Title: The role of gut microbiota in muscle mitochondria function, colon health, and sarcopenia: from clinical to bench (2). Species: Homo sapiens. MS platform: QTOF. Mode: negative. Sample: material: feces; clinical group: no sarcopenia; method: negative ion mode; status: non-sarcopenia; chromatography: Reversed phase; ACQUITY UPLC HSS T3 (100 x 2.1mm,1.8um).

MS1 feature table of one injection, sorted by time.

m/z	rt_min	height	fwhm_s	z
327.217	5.20	4.0e2	4	-
603.280	5.20	3.8e2	4	-
395.196	5.20	3.6e2	10	-
170.885	5.20	2.8e2	8	-
249.978	5.21	3.8e2	13	-
129.092	5.21	3.7e2	11	-
224.062	5.22	1.3e3	11	-
483.233	5.22	2.4e2	3	-
164.836	5.23	1.5e3	43	-
222.952	5.23	9.1e2	24	-
533.310	5.23	6.6e2	3	-
441.240	5.23	6.1e2	5	-
465.283	5.23	3.7e2	3	-
192.958	5.23	6.7e2	40	-
297.983	5.23	5.2e2	26	-
380.182	5.23	3.9e2	2	-
498.129	5.24	1.1e3	3	-
249.112	5.24	3.9e2	3	-
258.819	5.24	3.8e2	29	-
299.979	5.24	3.6e2	7	-
215.129	5.24	3.0e2	5	-
166.866	5.25	3.6e2	11	-
257.138	5.26	5.8e2	4	-
500.142	5.27	1.7e3	3	1
568.120	5.27	1.5e3	3	1
815.565	5.27	1.3e3	2	1
451.304	5.27	1.1e3	3	1
532.143	5.27	8.8e2	3	-
168.030	5.27	7.7e2	11	-
491.285	5.27	7.2e2	12	-
465.236	5.27	5.6e2	3	-
395.185	5.27	5.1e2	2	-
201.025	5.27	3.9e2	18	-
194.956	5.27	2.9e2	7	-
103.977	5.27	2.8e2	4	-
381.227	5.28	1.1e3	4	-
605.296	5.28	9.4e2	5	1
534.140	5.28	8.5e2	3	-
451.128	5.28	8.1e2	3	-
489.281	5.28	7.3e2	3	-
